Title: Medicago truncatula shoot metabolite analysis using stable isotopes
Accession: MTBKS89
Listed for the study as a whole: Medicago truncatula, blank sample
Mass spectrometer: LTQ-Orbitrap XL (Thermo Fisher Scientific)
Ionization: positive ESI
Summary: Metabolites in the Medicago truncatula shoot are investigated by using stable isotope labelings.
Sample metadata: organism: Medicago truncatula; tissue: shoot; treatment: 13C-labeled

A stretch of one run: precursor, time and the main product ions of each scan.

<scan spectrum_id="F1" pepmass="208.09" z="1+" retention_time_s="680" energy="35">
<masses>71.98 74.06 102.13 118.16 120.05 145.18 146.12 147.16 161.07 162.06 163.08 189.24 190.08 191.12 192.15</masses>
<heights>4 53 37 5 45 33 100 6 25 47 10 5 51 96 6</heights>
</scan>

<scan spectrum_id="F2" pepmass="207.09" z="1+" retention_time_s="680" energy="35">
<masses>73.97 102.02 117.95 120.04 145.10 146.09 161.02 162.08 165.20 189.07 190.16</masses>
<heights>47 24 5 37 69 35 52 8 4 7 100</heights>
</scan>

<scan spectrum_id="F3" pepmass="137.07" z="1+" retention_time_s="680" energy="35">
<masses>81.04 90.02 95.02 118.94 120.10</masses>
<heights>6 100 8 10 6</heights>
</scan>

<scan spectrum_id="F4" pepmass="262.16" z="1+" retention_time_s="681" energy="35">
<masses>161.18 244.47 245.10</masses>
<heights>4 22 100</heights>
</scan>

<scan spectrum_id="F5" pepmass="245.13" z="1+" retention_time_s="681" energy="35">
<masses>89.05 133.12 149.12 150.86 160.06 165.95 167.09 168.15 168.98 191.10 198.36 199.27 203.21 208.98 227.13 228.24</masses>
<heights>4 11 8 38 5 13 8 12 100 10 5 8 7 23 29 10</heights>
</scan>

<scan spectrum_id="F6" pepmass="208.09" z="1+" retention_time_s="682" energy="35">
<masses>74.05 102.03 118.09 120.00 145.23 146.08 147.14 161.02 162.07 163.18 190.13 191.11 192.14</masses>
<heights>64 35 5 39 35 100 4 21 49 9 43 92 7</heights>
</scan>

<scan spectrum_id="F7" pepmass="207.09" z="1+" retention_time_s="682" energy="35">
<masses>74.07 102.05 118.10 120.03 145.04 146.15 161.00 162.11 189.20 190.11</masses>
<heights>44 26 6 38 69 35 50 7 6 100</heights>
</scan>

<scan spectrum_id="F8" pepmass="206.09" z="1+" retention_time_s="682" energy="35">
<masses>74.00 102.11 118.15 120.04 144.13 145.14 160.06 165.06 183.04 188.08 189.06</masses>
<heights>44 22 5 32 35 65 53 7 5 15 100</heights>
</scan>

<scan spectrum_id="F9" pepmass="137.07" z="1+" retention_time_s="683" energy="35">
<masses>81.06 89.98 95.07 109.01 118.96 120.03</masses>
<heights>6 100 7 5 9 6</heights>
</scan>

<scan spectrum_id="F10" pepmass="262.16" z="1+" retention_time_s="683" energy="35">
<masses>157.18 158.19 161.13 244.35 245.07 262.33</masses>
<heights>6 6 6 16 100 4</heights>
</scan>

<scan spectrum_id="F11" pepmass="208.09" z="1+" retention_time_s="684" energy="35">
<masses>74.00 102.03 118.03 120.05 145.14 146.07 147.12 161.02 162.11 163.11 190.03 191.12 192.17</masses>
<heights>60 40 4 43 34 100 5 23 40 8 48 92 5</heights>
</scan>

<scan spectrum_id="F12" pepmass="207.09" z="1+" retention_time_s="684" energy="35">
<masses>73.98 102.00 120.11 145.08 146.09 160.99 162.14 190.01</masses>
<heights>41 24 33 62 32 50 5 100</heights>
</scan>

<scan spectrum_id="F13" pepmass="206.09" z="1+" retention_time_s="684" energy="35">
<masses>73.99 102.10 117.99 120.11 144.07 145.04 159.90 165.11 187.99 189.10</masses>
<heights>42 27 5 37 34 69 51 6 10 100</heights>
</scan>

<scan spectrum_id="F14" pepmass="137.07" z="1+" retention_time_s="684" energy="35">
<masses>81.08 89.96 95.02 118.93 119.95</masses>
<heights>5 100 8 9 7</heights>
</scan>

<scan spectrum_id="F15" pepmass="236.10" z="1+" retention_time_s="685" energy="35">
<masses>148.20 182.07 191.39 192.16 193.07 195.32 196.17 197.10 202.29 209.10 210.19 213.48 214.36 217.03 219.31 220.17 221.17 223.17</masses>
<heights>5 9 6 12 24 7 51 12 5 37 100 6 11 6 17 39 14 39</heights>
</scan>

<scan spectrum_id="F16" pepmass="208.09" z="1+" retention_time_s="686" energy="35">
<masses>73.95 102.11 118.17 120.03 145.01 146.07 147.04 161.01 161.96 163.15 190.12 191.14 192.19</masses>
<heights>57 36 4 42 26 100 5 19 45 8 46 92 4</heights>
</scan>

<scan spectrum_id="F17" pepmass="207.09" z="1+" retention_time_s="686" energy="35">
<masses>73.98 102.05 118.06 120.09 145.08 146.09 161.07 162.16 189.22 190.14</masses>
<heights>42 27 4 32 66 31 50 4 5 100</heights>
</scan>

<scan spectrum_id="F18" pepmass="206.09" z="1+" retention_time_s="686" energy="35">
<masses>73.99 102.07 118.05 120.14 144.08 145.05 159.99 188.05 189.15</masses>
<heights>39 25 5 33 25 61 50 11 100</heights>
</scan>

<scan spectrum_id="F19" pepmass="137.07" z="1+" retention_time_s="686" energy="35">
<masses>81.07 90.03 95.02 109.03 118.91 120.07</masses>
<heights>5 100 8 4 9 7</heights>
</scan>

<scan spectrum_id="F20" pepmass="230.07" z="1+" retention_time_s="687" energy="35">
<masses>124.11 142.02 143.19 148.25 167.04 168.09 184.17 185.13 186.26 202.16 209.41 212.30 213.03</masses>
<heights>5 100 4 5 9 5 6 6 5 6 4 22 79</heights>
</scan>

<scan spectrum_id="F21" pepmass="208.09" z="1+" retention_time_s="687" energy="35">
<masses>74.12 102.08 118.14 120.02 145.07 146.08 147.12 161.05 162.01 163.14 190.13 191.09</masses>
<heights>54 37 5 48 35 100 5 21 41 6 40 72</heights>
</scan>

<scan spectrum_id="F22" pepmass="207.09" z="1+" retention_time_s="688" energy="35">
<masses>74.07 101.99 117.96 120.08 145.07 146.04 160.40 161.01 162.08 190.19</masses>
<heights>45 26 5 35 66 29 6 47 5 100</heights>
</scan>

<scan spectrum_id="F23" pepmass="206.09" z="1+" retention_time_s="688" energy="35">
<masses>74.03 101.97 117.99 120.11 144.02 145.18 159.99 165.05 188.07 189.07</masses>
<heights>50 28 4 35 39 69 53 5 12 100</heights>
</scan>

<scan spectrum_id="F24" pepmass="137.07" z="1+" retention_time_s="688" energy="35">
<masses>81.02 89.99 95.09 118.98 120.01</masses>
<heights>5 100 9 9 7</heights>
</scan>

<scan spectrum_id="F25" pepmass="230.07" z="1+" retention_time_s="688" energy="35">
<masses>139.71 142.00 143.01 148.09 166.93 184.10 185.21 186.14 189.07 211.42 212.80 220.73 230.20</masses>
<heights>5 100 5 5 9 7 4 5 5 6 96 4 4</heights>
</scan>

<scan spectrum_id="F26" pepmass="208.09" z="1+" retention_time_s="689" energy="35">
<masses>74.01 101.98 117.99 120.06 145.07 146.05 147.10 161.00 162.05 163.12 190.08 191.10 192.23</masses>
<heights>58 33 6 42 27 100 6 21 44 7 41 87 5</heights>
</scan>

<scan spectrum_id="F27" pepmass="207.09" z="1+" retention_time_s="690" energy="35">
<masses>74.00 102.05 120.09 145.09 146.08 161.04 162.13 190.03</masses>
<heights>42 22 34 62 30 47 4 100</heights>
</scan>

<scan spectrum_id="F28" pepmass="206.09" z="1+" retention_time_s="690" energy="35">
<masses>73.95 102.07 118.01 120.01 144.05 145.08 159.95 165.15 188.05 189.09</masses>
<heights>44 25 4 33 34 66 58 6 10 100</heights>
</scan>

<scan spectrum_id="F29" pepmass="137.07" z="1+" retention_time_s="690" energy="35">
<masses>81.09 90.01 95.02 118.94 120.07</masses>
<heights>6 100 8 10 6</heights>
</scan>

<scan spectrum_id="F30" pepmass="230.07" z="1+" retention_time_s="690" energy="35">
<masses>142.05 167.08 184.19 185.25 202.11 211.34 212.30 213.00</masses>
<heights>100 9 6 6 7 5 42 60</heights>
</scan>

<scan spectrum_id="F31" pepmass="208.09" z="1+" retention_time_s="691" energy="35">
<masses>72.03 73.96 102.07 119.99 145.13 146.08 147.16 161.08 162.06 163.13 189.41 190.08 191.07 192.24</masses>
<heights>4 58 30 47 39 100 6 24 41 7 4 44 92 7</heights>
</scan>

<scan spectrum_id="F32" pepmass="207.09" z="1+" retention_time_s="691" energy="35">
<masses>74.07 102.02 117.99 120.00 145.13 146.17 160.47 161.13 162.23 189.24 190.05</masses>
<heights>45 24 4 34 69 31 4 41 6 6 100</heights>
</scan>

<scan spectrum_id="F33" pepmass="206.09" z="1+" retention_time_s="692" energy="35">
<masses>73.97 102.07 120.05 144.08 145.11 160.06 162.11 165.00 188.15 189.09</masses>
<heights>42 26 36 34 76 52 5 7 17 100</heights>
</scan>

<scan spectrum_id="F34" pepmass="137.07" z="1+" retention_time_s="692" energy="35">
<masses>81.04 89.95 95.10 109.05 118.96 120.10</masses>
<heights>7 100 9 4 12 6</heights>
</scan>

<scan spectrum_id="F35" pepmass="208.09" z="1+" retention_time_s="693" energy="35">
<masses>74.03 102.01 118.05 120.02 145.12 146.16 147.16 161.01 162.04 163.21 190.07 191.09 192.19</masses>
<heights>67 44 7 52 32 100 6 23 44 5 49 98 4</heights>
</scan>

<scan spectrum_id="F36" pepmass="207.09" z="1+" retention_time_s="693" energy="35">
<masses>73.99 102.11 118.03 120.07 145.06 146.11 160.46 161.16 162.08 189.18 190.12</masses>
<heights>46 24 5 35 71 33 7 44 5 7 100</heights>
</scan>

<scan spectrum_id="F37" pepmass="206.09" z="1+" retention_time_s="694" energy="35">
<masses>74.06 102.08 118.12 120.04 144.09 145.08 159.99 165.07 183.06 188.11 189.10</masses>
<heights>45 25 4 33 36 64 52 5 4 15 100</heights>
</scan>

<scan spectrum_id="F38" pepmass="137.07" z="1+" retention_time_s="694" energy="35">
<masses>81.10 90.00 95.05 118.91 119.94</masses>
<heights>5 100 6 11 7</heights>
</scan>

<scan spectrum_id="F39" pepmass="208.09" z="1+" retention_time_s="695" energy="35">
<masses>74.07 102.12 118.06 120.04 145.12 146.10 147.09 161.07 162.04 163.06 190.09 191.06 192.17</masses>
<heights>63 32 6 42 36 100 7 22 46 8 44 84 5</heights>
</scan>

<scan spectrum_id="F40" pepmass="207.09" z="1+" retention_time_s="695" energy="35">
<masses>73.95 102.09 120.02 145.08 146.13 160.95 162.10 189.28 190.14</masses>
<heights>43 21 34 62 31 56 5 7 100</heights>
</scan>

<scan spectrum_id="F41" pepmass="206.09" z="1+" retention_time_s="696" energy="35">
<masses>74.07 102.09 116.12 118.08 120.07 144.08 145.09 160.00 161.10 162.16 164.97 178.19 183.07 188.10 189.09</masses>
<heights>46 23 5 6 36 33 74 55 5 5 10 4 5 20 100</heights>
</scan>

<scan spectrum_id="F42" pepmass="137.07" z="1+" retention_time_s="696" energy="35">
<masses>80.99 89.97 95.16 118.92 120.02</masses>
<heights>6 100 8 11 7</heights>
</scan>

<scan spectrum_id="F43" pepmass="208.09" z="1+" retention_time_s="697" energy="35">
<masses>73.96 102.09 118.11 120.03 145.07 146.10 147.15 160.96 162.10 163.10 167.08 190.16 191.11 192.20</masses>
<heights>48 31 5 42 33 100 4 23 47 9 4 43 97 4</heights>
</scan>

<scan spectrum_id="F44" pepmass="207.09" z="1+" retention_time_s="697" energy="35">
<masses>73.99 102.04 118.23 120.12 145.08 146.12 161.02 162.13 165.21 189.34 190.09</masses>
<heights>46 29 5 33 75 38 54 6 4 8 100</heights>
</scan>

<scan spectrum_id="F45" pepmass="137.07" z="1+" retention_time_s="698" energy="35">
<masses>81.08 89.95 94.99 109.05 118.96 120.10</masses>
<heights>5 100 8 4 10 7</heights>
</scan>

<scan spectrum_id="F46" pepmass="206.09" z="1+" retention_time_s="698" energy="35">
<masses>73.98 102.02 116.01 118.01 120.07 144.06 145.10 160.03 161.09 162.21 165.10 178.05 183.03 185.58 188.09 189.11</masses>
<heights>41 19 6 5 28 41 67 53 5 6 17 6 8 6 28 100</heights>
</scan>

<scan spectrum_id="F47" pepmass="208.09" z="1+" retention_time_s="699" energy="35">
<masses>73.98 102.11 118.05 120.07 145.10 146.08 147.05 151.17 161.07 162.09 163.09 166.97 189.25 190.11 191.08 192.14</masses>
<heights>64 38 6 48 31 100 6 5 24 44 9 7 7 51 97 6</heights>
</scan>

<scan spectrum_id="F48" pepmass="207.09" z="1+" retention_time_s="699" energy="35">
<masses>73.98 102.02 120.04 145.02 146.07 151.11 160.38 161.00 162.07 165.14 189.21 190.14</masses>
<heights>39 25 35 69 29 5 9 47 7 5 12 100</heights>
</scan>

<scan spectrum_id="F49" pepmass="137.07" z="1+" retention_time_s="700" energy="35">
<masses>81.12 90.01 90.98 95.17 118.94 120.04</masses>
<heights>6 100 4 8 10 6</heights>
</scan>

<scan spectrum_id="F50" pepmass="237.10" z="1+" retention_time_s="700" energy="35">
<masses>86.07 87.08 147.23 149.24 179.16 190.14 191.09 195.33 196.05 208.25 209.17 212.96 213.88 219.04 220.10 221.13 222.29 236.97</masses>
<heights>10 6 6 6 9 5 11 11 26 5 9 5 7 100 9 20 5 15</heights>
</scan>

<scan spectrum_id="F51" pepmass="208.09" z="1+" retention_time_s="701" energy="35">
<masses>73.96 101.98 120.05 133.11 145.06 146.09 147.18 151.07 161.00 162.06 163.17 165.23 166.99 185.02 189.07 190.17 191.11 192.95</masses>
<heights>61 33 44 6 36 100 7 6 24 49 8 6 9 5 9 59 96 6</heights>
</scan>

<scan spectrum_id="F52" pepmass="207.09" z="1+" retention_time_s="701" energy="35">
<masses>73.95 102.03 120.01 145.09 146.02 151.09 160.90 162.17 165.15 189.10 190.08</masses>
<heights>40 27 35 66 31 7 54 6 6 13 100</heights>
</scan>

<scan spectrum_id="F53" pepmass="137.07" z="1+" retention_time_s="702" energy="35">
<masses>81.03 90.03 95.04 108.99 118.93 120.09</masses>
<heights>5 100 8 5 9 7</heights>
</scan>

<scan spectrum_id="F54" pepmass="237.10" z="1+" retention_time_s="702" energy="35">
<masses>86.08 87.13 147.17 175.28 179.11 191.18 195.38 196.03 208.39 209.21 213.37 214.00 216.40 219.06 220.10 221.11 222.13 236.93</masses>
<heights>16 11 10 6 10 16 12 35 7 10 10 12 6 100 11 29 10 23</heights>
</scan>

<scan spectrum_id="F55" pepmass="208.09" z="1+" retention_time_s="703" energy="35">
<masses>74.03 102.10 120.16 145.14 146.15 147.07 151.12 161.14 162.10 163.17 165.12 167.02 184.93 189.28 190.10 191.05 192.14 193.14</masses>
<heights>57 36 42 33 95 8 8 26 49 9 8 11 6 11 50 100 10 9</heights>
</scan>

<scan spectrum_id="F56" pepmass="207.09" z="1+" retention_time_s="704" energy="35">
<masses>74.00 102.06 120.14 132.96 145.13 146.13 151.11 160.44 161.10 162.15 163.12 165.10 189.07 190.07</masses>
<heights>46 29 32 4 77 34 10 8 51 6 4 13 18 100</heights>
</scan>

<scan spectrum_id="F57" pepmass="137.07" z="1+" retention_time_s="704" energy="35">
<masses>81.05 90.01 95.08 108.94 118.93 119.94</masses>
<heights>6 100 8 4 8 7</heights>
</scan>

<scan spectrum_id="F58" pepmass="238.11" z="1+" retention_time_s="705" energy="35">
<masses>107.98 147.14 148.18 175.14 182.07 191.43 192.38 193.06 196.17 196.98 209.15 210.19 217.12 219.45 220.09 221.13 223.17 238.12</masses>
<heights>11 7 10 8 9 11 13 23 54 21 28 100 9 16 51 15 34 9</heights>
</scan>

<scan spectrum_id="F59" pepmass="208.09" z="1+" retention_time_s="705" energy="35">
<masses>74.07 102.01 120.11 145.16 146.08 147.16 151.12 161.07 162.10 163.12 165.17 167.02 185.08 189.30 190.08 191.10 192.14 193.09</masses>
<heights>52 32 38 37 83 8 10 27 40 10 9 19 8 16 49 100 7 12</heights>
</scan>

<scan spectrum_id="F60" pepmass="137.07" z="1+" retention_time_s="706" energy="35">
<masses>81.02 90.01 95.01 109.03 118.91 119.96</masses>
<heights>5 100 8 4 11 7</heights>
</scan>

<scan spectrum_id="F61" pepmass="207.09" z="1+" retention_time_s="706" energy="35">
<masses>74.02 89.06 102.07 120.09 133.00 145.07 146.04 147.16 151.07 160.40 161.02 162.17 163.19 165.13 166.06 179.21 189.08 190.11</masses>
<heights>37 5 23 27 7 66 29 4 16 6 54 9 4 14 8 4 24 100</heights>
</scan>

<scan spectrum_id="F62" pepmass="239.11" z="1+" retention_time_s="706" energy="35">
<masses>133.03 148.12 149.16 163.00 192.10 193.02 195.22 196.09 197.14 197.97 203.20 209.14 210.12 211.25 221.11 222.22 223.20 224.19</masses>
<heights>23 23 26 10 11 23 18 25 44 13 11 17 57 51 100 21 35 20</heights>
</scan>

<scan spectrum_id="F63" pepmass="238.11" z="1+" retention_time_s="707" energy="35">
<masses>107.97 147.17 148.17 149.23 175.23 182.10 192.27 193.16 196.19 197.07 209.15 210.19 213.89 217.12 219.18 220.04 221.11 223.06</masses>
<heights>7 9 7 7 6 8 9 21 46 7 26 100 8 9 10 41 11 37</heights>
</scan>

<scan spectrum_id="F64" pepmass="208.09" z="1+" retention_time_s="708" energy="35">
<masses>73.97 102.07 120.08 145.10 146.10 147.09 151.19 161.10 162.08 163.09 165.10 167.06 184.91 189.07 190.09 191.09 192.17 193.14</masses>
<heights>56 28 34 28 88 6 13 22 36 13 8 19 11 11 56 100 8 12</heights>
</scan>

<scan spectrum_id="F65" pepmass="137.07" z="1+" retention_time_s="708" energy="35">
<masses>81.04 90.01 95.00 118.92 120.08</masses>
<heights>5 100 8 10 6</heights>
</scan>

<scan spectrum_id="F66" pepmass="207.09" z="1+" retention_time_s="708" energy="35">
<masses>74.06 102.03 117.96 120.11 133.11 145.06 146.05 147.12 151.11 160.93 162.06 163.11 165.14 166.12 179.09 189.12 190.11</masses>
<heights>38 22 4 28 11 71 31 4 17 60 8 7 17 8 8 34 100</heights>
</scan>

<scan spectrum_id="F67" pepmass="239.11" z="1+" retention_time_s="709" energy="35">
<masses>133.09 148.22 149.13 177.11 193.22 194.46 195.22 196.21 197.11 203.06 209.19 210.17 211.27 221.12 222.16 223.19 224.11 238.98</masses>
<heights>19 21 21 15 11 15 16 25 31 11 15 67 38 100 22 23 18 10</heights>
</scan>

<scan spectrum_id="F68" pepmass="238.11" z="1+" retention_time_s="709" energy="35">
<masses>107.89 147.11 148.14 175.12 182.23 191.24 192.21 193.09 196.18 197.13 209.16 210.22 217.01 219.40 220.11 221.16 222.22 223.26</masses>
<heights>9 13 16 12 9 8 11 30 49 15 35 100 10 16 43 13 9 42</heights>
</scan>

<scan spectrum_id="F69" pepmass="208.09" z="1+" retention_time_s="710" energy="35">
<masses>74.02 102.15 120.03 145.05 146.12 147.05 151.21 160.99 162.11 163.14 165.12 167.00 185.05 189.08 190.06 191.09 192.26 193.05</masses>
<heights>50 30 41 26 81 9 18 27 44 11 10 23 10 14 54 100 7 13</heights>
</scan>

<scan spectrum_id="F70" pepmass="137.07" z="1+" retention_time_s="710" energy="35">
<masses>80.99 89.99 95.04 118.96 120.08</masses>
<heights>5 100 8 11 6</heights>
</scan>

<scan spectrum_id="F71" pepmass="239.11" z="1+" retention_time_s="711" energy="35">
<masses>133.05 148.07 149.22 177.23 179.10 181.17 194.34 195.08 196.19 197.18 203.31 209.13 210.15 211.20 221.03 222.19 223.14 224.19</masses>
<heights>34 49 27 17 14 17 17 42 35 46 17 25 71 76 100 27 34 28</heights>
</scan>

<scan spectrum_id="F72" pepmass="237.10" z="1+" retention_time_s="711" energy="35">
<masses>86.05 87.05 146.07 147.09 163.22 179.27 191.10 195.37 196.01 201.14 209.23 214.03 216.27 219.05 220.17 221.12 225.31 237.02</masses>
<heights>8 8 7 11 6 8 12 10 27 7 9 9 7 100 15 19 6 20</heights>
</scan>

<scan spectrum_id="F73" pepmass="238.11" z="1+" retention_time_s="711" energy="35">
<masses>108.02 147.15 148.21 149.14 175.16 191.20 192.36 193.15 195.34 196.18 197.20 209.16 210.26 219.37 220.10 221.10 223.16 226.22</masses>
<heights>7 14 15 9 7 8 12 29 7 51 13 34 100 16 46 14 43 7</heights>
</scan>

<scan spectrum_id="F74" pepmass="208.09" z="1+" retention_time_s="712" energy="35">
<masses>73.98 102.12 119.99 145.12 146.10 151.13 161.03 162.07 163.07 165.15 167.00 179.07 185.06 189.09 190.09 191.10 192.33 193.11</masses>
<heights>46 33 50 31 86 17 31 51 15 13 25 9 16 21 66 100 10 12</heights>
</scan>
